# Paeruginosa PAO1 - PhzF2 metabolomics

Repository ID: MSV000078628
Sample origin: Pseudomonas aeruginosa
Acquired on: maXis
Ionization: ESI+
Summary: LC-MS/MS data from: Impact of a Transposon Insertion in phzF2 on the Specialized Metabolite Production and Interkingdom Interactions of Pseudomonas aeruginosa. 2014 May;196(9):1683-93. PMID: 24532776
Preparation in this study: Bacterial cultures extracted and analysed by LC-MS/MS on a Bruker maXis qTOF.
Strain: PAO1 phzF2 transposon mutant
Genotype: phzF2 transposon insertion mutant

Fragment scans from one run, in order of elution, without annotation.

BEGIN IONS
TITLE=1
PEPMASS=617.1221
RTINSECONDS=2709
617.1166 999
615.5834 38
615.4917 52
553.3783 41
481.2536 62
429.3074 41
420.9847 33
411.2057 33
365.2117 33
358.0726 50
356.0690 41
331.8924 33
302.0609 33
301.0768 36
281.0446 38
279.1610 41
226.9565 28
225.0438 33
224.0701 41
223.0587 41
END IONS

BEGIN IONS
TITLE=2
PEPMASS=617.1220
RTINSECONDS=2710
617.1171 999
614.4706 26
563.4048 28
486.7936 32
481.2794 46
376.0638 25
359.0589 28
357.0693 20
356.0574 26
355.0611 25
343.1289 25
301.0607 54
300.0615 24
299.0616 29
297.0877 34
283.0555 18
281.0511 26
268.9928 33
256.9756 26
227.0497 28
226.9658 26
226.9358 25
225.0367 32
223.0614 26
167.0648 25
158.9643 74
138.0066 26
END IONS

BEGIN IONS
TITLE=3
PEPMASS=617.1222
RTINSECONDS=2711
617.1172 999
615.5084 15
584.3725 24
536.1602 23
481.2591 60
469.3472 22
443.2658 21
433.2796 20
433.1679 22
358.0627 16
357.0639 16
355.0773 29
327.2320 28
325.0631 20
309.9843 21
302.0618 34
301.0554 25
299.0650 30
298.0755 31
284.0525 20
226.9408 23
226.0403 21
225.0620 22
225.0411 14
END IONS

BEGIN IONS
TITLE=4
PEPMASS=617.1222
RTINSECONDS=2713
617.1186 999
615.5449 17
615.2187 36
614.4380 20
551.3028 30
481.2663 41
369.2007 27
365.1467 24
362.2723 24
358.0779 19
357.0660 25
356.0708 26
328.2363 24
300.0682 22
283.0580 24
273.1437 24
226.9547 33
226.0662 35
225.0599 21
223.0611 16
176.0334 28
159.9661 27
135.0004 24
END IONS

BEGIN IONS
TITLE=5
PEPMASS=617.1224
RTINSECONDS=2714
617.1188 999
615.5803 22
481.2780 23
419.9933 34
403.2882 28
357.0685 44
355.0735 18
347.2659 24
302.0692 19
281.0526 60
276.9227 25
265.9630 25
226.9525 35
224.0619 16
223.0584 48
158.9592 32
END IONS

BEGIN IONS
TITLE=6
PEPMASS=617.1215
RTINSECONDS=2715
617.1174 999
615.4641 30
615.1010 19
614.4131 17
613.4380 20
508.0027 32
482.2621 14
481.2639 17
357.0719 13
356.0756 21
355.0691 24
302.0516 22
301.0556 24
300.0836 16
299.0631 19
283.0444 35
282.0633 22
281.0464 41
265.9649 34
255.2283 19
227.0380 19
226.9745 23
226.9507 40
226.0528 20
225.0510 25
223.0607 56
143.1076 23
129.9949 20
END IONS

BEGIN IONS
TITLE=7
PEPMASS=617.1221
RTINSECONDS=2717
617.1172 999
615.5719 19
613.4186 38
549.3013 26
482.2647 23
481.2539 20
405.2991 27
393.3078 23
357.0632 22
355.0707 37
327.2203 22
318.2798 30
301.0520 38
300.0611 32
299.0757 33
297.0770 23
226.9566 28
225.0606 16
223.0611 23
174.9374 48
158.9653 20
141.1164 25
END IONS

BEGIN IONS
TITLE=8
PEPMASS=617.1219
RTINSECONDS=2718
617.1155 999
614.4366 19
513.3136 32
497.3832 28
482.2540 37
481.2607 83
463.2002 30
417.2753 55
409.2999 30
399.3603 32
357.0621 71
355.0681 27
327.2297 28
302.0533 38
301.0641 28
300.0611 43
252.9588 31
223.0631 46
158.9633 27
137.1318 35
END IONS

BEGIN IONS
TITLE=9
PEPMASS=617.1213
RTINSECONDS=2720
617.1149 999
615.4655 22
614.8145 23
481.2659 50
464.1956 22
463.2065 26
438.2849 35
433.2913 26
357.0669 36
355.0773 16
345.2305 23
327.2299 27
315.0103 22
312.2881 30
301.0568 30
299.0632 48
297.0802 29
238.9922 22
226.9546 70
225.0510 30
223.0505 24
214.1185 27
176.0674 24
173.1535 26
153.0090 28
END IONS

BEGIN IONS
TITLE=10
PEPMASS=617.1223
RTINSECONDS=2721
617.1157 999
615.4441 42
615.1529 25
614.4332 35
614.3824 23
517.3804 29
507.2910 20
482.2575 20
481.2644 93
377.0894 30
357.0650 55
301.0725 41
300.0672 23
299.0761 25
226.9519 28
226.0435 32
158.9652 29
END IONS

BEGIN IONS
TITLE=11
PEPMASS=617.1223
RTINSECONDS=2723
617.1164 999
615.5026 27
613.4171 25
481.2601 81
433.3076 32
408.2061 37
401.2855 32
326.2752 34
303.0215 34
300.0774 37
299.0540 22
283.0441 44
226.9561 34
225.0431 25
224.0658 37
223.0630 52
162.9344 32
149.0940 35
END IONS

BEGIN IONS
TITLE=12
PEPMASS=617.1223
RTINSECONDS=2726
617.1150 999
615.4303 73
614.4204 30
481.2599 126
432.9432 44
403.2821 37
401.2983 44
374.0963 37
355.0863 60
302.0702 78
299.0708 76
265.9546 44
227.0340 37
226.9500 78
223.0644 39
209.0712 44
204.1467 51
158.9563 46
151.0353 48
145.0022 46
END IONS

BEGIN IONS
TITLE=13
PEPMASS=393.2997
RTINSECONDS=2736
391.1898 606
379.3013 636
375.2190 727
349.1912 606
333.0626 576
191.1003 636
149.0199 999
137.0572 757
109.1022 636
END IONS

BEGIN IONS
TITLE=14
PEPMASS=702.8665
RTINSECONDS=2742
430.9171 44
363.9322 27
362.9278 136
294.9384 125
227.9535 35
226.9517 999
158.9646 226
END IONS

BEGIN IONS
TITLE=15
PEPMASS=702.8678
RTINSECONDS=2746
634.8876 21
430.9148 44
363.9241 23
362.9269 185
298.0799 21
296.9481 23
294.9394 156
227.9539 53
226.9515 999
207.1792 25
158.9650 194
90.9737 25
END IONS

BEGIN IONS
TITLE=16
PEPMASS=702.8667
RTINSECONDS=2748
567.2831 21
499.0363 22
475.2557 27
430.9147 93
363.9313 35
362.9235 160
333.2029 22
294.9386 190
227.9550 49
227.8946 27
226.9510 999
158.9649 182
END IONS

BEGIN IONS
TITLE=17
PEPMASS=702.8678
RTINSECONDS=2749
665.6015 21
635.4332 23
634.2158 24
633.4198 30
569.3228 22
500.9123 22
498.8973 43
439.1945 22
430.9132 88
364.9326 23
362.9248 342
338.1089 22
294.9388 169
294.8784 22
244.9751 24
228.0279 21
227.9551 102
226.9514 999
223.0648 21
160.9677 21
158.9631 194
END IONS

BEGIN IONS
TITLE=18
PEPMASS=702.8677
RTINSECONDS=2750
498.9032 27
434.8795 26
430.9113 91
372.1032 21
371.0989 44
369.2091 27
364.9285 35
363.9290 26
362.9243 194
352.2310 28
333.2065 22
295.1036 22
294.9369 173
288.1900 21
260.1766 27
228.9648 40
227.9544 105
226.9514 999
158.9634 202
158.9244 21
87.0826 24
END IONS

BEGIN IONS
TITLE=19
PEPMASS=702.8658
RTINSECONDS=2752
659.2876 31
430.9122 52
363.9294 33
362.9258 198
355.0690 24
337.1075 22
333.2066 20
294.9365 241
228.9552 39
227.9551 56
226.9510 999
226.9061 24
160.9713 23
158.9622 190
END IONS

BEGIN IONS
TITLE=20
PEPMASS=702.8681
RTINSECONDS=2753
569.3107 23
498.9037 34
447.1638 20
430.9080 52
363.9416 26
362.9264 167
294.9384 179
294.8984 24
227.9564 53
226.9511 999
200.9525 24
186.1226 21
158.9642 208
END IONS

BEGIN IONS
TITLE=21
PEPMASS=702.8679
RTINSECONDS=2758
634.8823 27
633.1578 27
616.1492 36
566.8879 29
430.9155 76
363.9249 48
362.9269 156
294.9382 185
228.9542 59
227.9549 52
226.9517 999
180.9564 21
158.9634 167
END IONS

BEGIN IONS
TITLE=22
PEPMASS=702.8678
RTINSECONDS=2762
633.1573 24
469.1128 25
430.9155 55
363.0035 21
362.9272 158
295.9431 22
294.9391 283
228.9533 43
227.9518 39
226.9519 999
221.0910 20
158.9634 202
END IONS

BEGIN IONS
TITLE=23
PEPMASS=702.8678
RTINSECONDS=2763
635.1409 22
570.8483 33
430.9135 74
362.9268 178
338.1007 21
294.9370 191
228.9546 34
227.9508 23
226.9501 999
158.9649 177
90.9733 30
END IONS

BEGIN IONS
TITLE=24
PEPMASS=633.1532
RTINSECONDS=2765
633.1467 912
631.4440 26
590.4341 22
430.9105 54
422.8830 25
362.9228 76
356.0674 36
294.9362 142
292.2030 21
263.1530 21
241.0902 26
235.1317 21
228.9576 24
227.9531 70
226.9510 999
223.0590 46
179.0242 21
158.9625 411
90.9772 23
END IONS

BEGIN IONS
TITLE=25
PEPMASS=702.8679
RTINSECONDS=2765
498.9024 41
453.3821 20
430.9117 80
362.9244 209
355.0756 24
343.1316 20
295.9333 23
294.9387 300
244.9618 21
227.9523 101
226.9499 999
226.8546 20
219.0640 20
211.0224 27
160.9659 21
158.9624 215
END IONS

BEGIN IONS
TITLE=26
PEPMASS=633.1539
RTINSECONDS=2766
633.1488 535
631.1223 27
430.9144 22
362.9228 86
294.9344 94
227.9517 38
226.9507 999
158.9641 218
END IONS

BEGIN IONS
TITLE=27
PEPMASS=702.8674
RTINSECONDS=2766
633.1916 24
568.8962 22
498.9071 24
467.1055 21
430.9120 98
429.1165 20
364.9281 29
362.9240 209
355.0677 39
298.9232 20
297.0697 21
296.9384 22
295.9473 43
295.0853 21
294.9374 285
285.0043 20
268.9496 21
228.9535 38
227.9536 110
226.9505 999
193.9834 22
174.9319 26
159.9707 23
158.9630 250
90.9769 21
END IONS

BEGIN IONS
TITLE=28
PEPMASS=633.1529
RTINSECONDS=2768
633.1442 603
430.9140 38
362.9234 80
313.1696 28
294.9368 191
227.9548 64
226.9496 999
158.9635 250
END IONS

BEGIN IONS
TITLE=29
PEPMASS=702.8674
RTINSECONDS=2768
566.8831 21
430.9069 58
363.9268 38
362.9255 189
355.0649 23
294.9363 220
227.9546 42
226.9506 999
158.9628 168
END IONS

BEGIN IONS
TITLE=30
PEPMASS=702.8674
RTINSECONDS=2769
634.8875 27
430.9095 58
363.9287 21
362.9231 215
294.9354 141
227.9508 82
226.9496 999
159.9654 35
158.9625 139
END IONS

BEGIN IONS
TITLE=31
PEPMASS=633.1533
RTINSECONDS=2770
633.1453 588
631.4297 28
430.9157 27
362.9219 81
355.0746 32
313.1678 30
299.0621 22
294.9367 134
228.9545 37
227.9549 43
226.9502 999
226.9078 26
158.9633 216
134.9998 23
END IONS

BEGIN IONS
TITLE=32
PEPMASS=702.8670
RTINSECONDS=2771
655.1235 37
633.1443 22
569.3120 21
566.9003 35
541.1212 36
498.9032 41
430.9109 112
363.9218 26
362.9865 23
362.9226 254
355.0708 23
296.9883 22
295.9695 22
294.9367 172
232.0616 22
229.9491 24
228.9555 38
227.9555 62
227.2159 28
226.9501 999
212.0253 22
159.9654 22
158.9623 183
END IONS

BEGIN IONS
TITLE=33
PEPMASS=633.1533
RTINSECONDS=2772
633.1487 532
631.4891 42
362.9259 73
299.0643 34
294.9355 77
268.3012 24
227.9536 29
226.9501 999
224.0658 28
158.9627 341
108.0744 25
90.9784 38
END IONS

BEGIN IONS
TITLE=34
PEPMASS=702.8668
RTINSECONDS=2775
634.8767 29
579.4044 20
498.8947 28
430.9122 75
368.8615 23
362.9277 206
314.2037 24
297.0607 20
294.9398 242
227.9546 62
226.9509 999
159.9669 23
158.9641 155
153.0514 20
90.9725 21
END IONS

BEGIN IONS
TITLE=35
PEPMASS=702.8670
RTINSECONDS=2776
498.9052 33
481.5232 24
430.9163 84
372.1155 23
363.9302 21
362.9279 292
342.2095 21
294.9371 129
273.1416 21
227.9559 43
226.9906 33
226.9518 999
159.9668 21
158.9643 174
END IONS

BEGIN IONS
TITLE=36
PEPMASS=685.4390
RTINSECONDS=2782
685.4332 999
683.4675 65
621.5338 65
620.5412 62
619.5079 69
427.2246 75
374.0687 69
371.0993 49
360.3068 69
356.0564 55
355.0764 147
341.0157 75
299.0686 52
286.0128 62
282.0551 62
227.9492 65
226.9514 176
223.0589 55
217.0617 72
191.0703 69
END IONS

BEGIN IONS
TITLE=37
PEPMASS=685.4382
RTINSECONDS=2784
685.4308 999
683.4315 72
617.4870 68
552.3240 76
511.3866 49
502.3881 72
371.1002 91
359.0350 80
357.0632 53
355.0638 84
341.0163 80
297.0729 72
294.9313 129
265.9590 84
242.9519 91
242.9209 72
228.9464 95
226.9477 122
223.0672 72
158.9637 61
149.0477 95
END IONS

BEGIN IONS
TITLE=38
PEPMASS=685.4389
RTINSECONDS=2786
685.4321 999
683.5757 91
648.6255 60
553.3860 42
552.3248 60
465.2198 60
430.9163 54
371.0965 78
356.0652 63
355.0633 121
348.9608 63
299.0585 97
297.0870 66
295.1025 72
281.0497 39
226.9477 184
223.0609 85
END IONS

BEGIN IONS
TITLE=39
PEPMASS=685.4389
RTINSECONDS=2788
685.4327 999
683.5761 54
647.4364 63
430.9170 65
357.0604 54
356.0713 38
355.0689 144
326.2288 60
299.0662 103
281.0440 60
244.1657 73
226.9536 120
225.0313 63
223.0611 57
207.0322 52
141.1127 60
END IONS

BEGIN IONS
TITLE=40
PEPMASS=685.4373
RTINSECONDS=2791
685.4346 999
683.6826 50
668.8990 45
656.9499 59
621.4166 52
619.8463 52
559.4907 45
481.0993 45
467.4332 50
467.4006 40
430.0931 40
379.9111 57
371.1042 76
362.9207 52
355.0672 130
348.9994 50
345.0361 50
338.1601 47
301.0530 45
281.0467 54
239.0936 45
226.9538 47
158.9677 42
147.0646 57
145.1035 45
129.9885 52
END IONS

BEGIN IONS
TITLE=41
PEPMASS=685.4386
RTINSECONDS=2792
685.4328 999
676.8102 53
619.5287 53
489.3811 43
481.2542 38
429.0759 48
401.9244 53
373.0778 50
357.0838 48
355.0695 139
297.0845 53
285.0053 55
226.9486 81
207.0326 43
157.1296 53
135.0005 48
129.9906 66
END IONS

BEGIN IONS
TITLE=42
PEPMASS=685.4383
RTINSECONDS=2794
685.4332 999
628.4886 49
570.8580 52
564.0609 49
489.0528 39
418.2471 52
362.9274 72
360.0220 39
359.0281 54
357.0704 36
356.0711 85
355.0666 44
299.0647 34
283.0513 49
265.9654 116
226.9552 46
223.0645 46
207.0697 57
158.9635 129
147.0618 49
END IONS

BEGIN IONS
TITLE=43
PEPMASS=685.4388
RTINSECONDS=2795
685.4311 999
620.5314 48
619.5226 39
489.4022 46
461.3571 39
447.9033 53
401.9792 51
378.2721 53
373.0964 39
362.9264 34
357.0679 48
356.0792 36
355.0626 89
336.9241 67
333.9452 46
311.1367 58
299.0583 120
297.0892 46
285.1020 67
281.0509 34
239.0968 51
233.1722 46
232.9780 55
226.9483 135
223.0640 58
158.9654 46
149.0626 51
END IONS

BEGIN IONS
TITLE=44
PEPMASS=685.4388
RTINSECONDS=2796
685.4327 999
683.4190 49
683.3682 47
683.2744 52
645.6261 69
644.5706 52
465.2199 63
437.1989 55
430.0866 36
429.0856 77
400.9870 55
381.2517 52
373.0991 47
371.0938 69
357.0587 55
356.0728 44
355.0699 55
334.9741 55
317.2091 107
299.0403 52
226.9476 148
208.0634 60
167.0590 47
158.9617 55
END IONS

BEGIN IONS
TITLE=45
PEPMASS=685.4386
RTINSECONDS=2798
685.4349 999
620.5173 52
619.5248 35
511.3835 39
503.2360 48
466.2413 43
429.0905 70
392.3341 52
359.0243 89
357.0697 28
356.0733 35
355.0672 35
344.3001 41
299.9661 56
226.9480 124
207.0379 50
190.0490 43
158.9665 28
END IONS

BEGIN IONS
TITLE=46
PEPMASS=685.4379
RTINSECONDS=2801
685.4326 999
683.4339 49
641.5706 45
619.5007 47
599.5378 47
537.9427 49
430.9147 52
419.0009 42
376.0516 45
368.9596 45
359.0287 45
355.0698 47
297.0734 47
226.9461 47
225.0433 54
223.0626 38
209.1145 47
END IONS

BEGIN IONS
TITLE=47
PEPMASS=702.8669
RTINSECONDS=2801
672.4238 20
660.2745 20
659.2816 23
636.1628 23
573.5065 24
435.2389 20
430.9103 48
429.3311 21
380.9064 22
363.9344 27
362.9258 206
316.9402 21
296.9398 21
294.9372 204
227.9536 38
226.9505 999
225.0492 21
159.9666 41
158.9639 202
END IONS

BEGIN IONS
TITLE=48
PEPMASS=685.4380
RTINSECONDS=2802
685.4312 999
563.3567 55
467.4100 58
431.0830 50
429.0700 58
415.2144 55
415.0240 55
358.0839 58
357.0754 64
356.0652 111
355.0801 52
350.8654 70
319.2276 58
301.0519 58
265.9607 58
240.0932 58
226.9441 50
225.0570 99
216.9297 64
174.9321 76
END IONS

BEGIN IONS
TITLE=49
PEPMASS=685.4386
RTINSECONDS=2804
685.4346 999
678.5894 49
620.4927 49
619.5227 30
479.1892 54
467.4186 40
420.0100 40
373.0769 47
371.1038 37
359.0273 37
357.0777 47
356.0600 42
355.0700 175
346.9396 44
294.9380 42
285.0114 49
282.0550 47
226.9495 133
225.0686 35
223.0615 56
176.9763 47
135.0020 47
END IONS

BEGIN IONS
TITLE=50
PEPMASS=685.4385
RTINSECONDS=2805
685.4357 999
616.4206 46
489.3759 84
467.4109 41
431.0800 52
430.0917 52
400.2509 52
359.0227 46
357.0800 60
355.0744 49
342.0092 52
341.0258 46
317.2058 52
297.2449 62
281.0525 35
270.9779 38
265.9556 49
221.0758 54
197.9698 52
158.9565 52
122.9295 52
END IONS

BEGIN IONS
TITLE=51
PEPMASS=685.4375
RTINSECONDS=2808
685.4312 999
615.4055 46
378.9106 46
362.9259 56
359.0396 34
355.0644 80
324.3282 51
270.9821 49
226.9512 54
197.9726 49
167.0517 49
158.9610 93
105.9784 51
END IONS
